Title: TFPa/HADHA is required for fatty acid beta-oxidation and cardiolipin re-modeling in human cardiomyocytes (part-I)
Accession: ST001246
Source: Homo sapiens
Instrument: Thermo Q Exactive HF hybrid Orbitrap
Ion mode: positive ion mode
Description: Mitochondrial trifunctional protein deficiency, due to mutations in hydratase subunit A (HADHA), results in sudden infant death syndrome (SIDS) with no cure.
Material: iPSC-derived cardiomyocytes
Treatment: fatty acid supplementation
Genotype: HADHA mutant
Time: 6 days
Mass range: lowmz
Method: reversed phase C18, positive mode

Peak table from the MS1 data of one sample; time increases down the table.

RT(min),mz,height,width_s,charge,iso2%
11.07,1033.8976,4.0e5,7,1,-
11.07,968.8638,3.2e5,4,1,-
11.08,857.7569,1.8e6,6,1,16
11.08,942.8477,9.3e5,5,1,32
11.08,937.8970,4.8e5,6,-,-
11.08,913.8409,4.6e5,4,-,-
11.08,130.1645,3.0e5,2,-,-
11.08,987.9125,1.8e5,3,-,-
11.08,920.8614,4.7e5,5,-,-
11.09,214.1016,1.0e6,11,-,-
11.09,214.0325,2.1e5,13,-,-
11.09,217.9668,1.8e5,10,-,-
11.10,214.9534,2.6e5,5,-,-
11.11,989.9298,2.1e6,6,-,-
11.11,922.8785,1.8e6,5,1,24
11.11,1000.9269,1.5e6,7,1,35
11.11,226.2037,1.4e6,4,2,-
11.11,219.7001,1.2e6,4,2,-
11.11,885.7769,1.1e6,7,-,-
11.11,934.8764,1.0e6,6,1,-
11.11,579.5343,7.3e5,4,1,-
11.11,912.8387,7.0e5,6,-,-
11.11,219.9509,6.9e5,4,-,-
11.11,925.7616,6.5e5,7,-,-
11.11,139.1229,6.4e5,74,-,-
11.11,1032.8960,6.1e5,3,-,-
11.11,879.7194,5.1e5,4,-,-
11.11,232.7078,3.8e5,3,-,-
11.11,213.1966,2.7e5,4,-,-
11.11,232.9588,2.4e5,3,-,-
11.11,1016.9480,2.4e5,5,-,-
11.11,938.9001,2.0e5,4,-,-
11.11,226.4546,8.0e5,4,-,-
11.11,226.2110,7.6e5,4,-,-
11.11,219.7070,7.3e5,5,-,-
11.11,605.5494,7.3e5,3,1,-
11.11,936.8898,6.9e5,6,-,-
11.11,886.8215,5.7e5,8,1,-
11.11,577.5192,5.5e5,3,-,-
11.11,226.4618,4.9e5,4,-,-
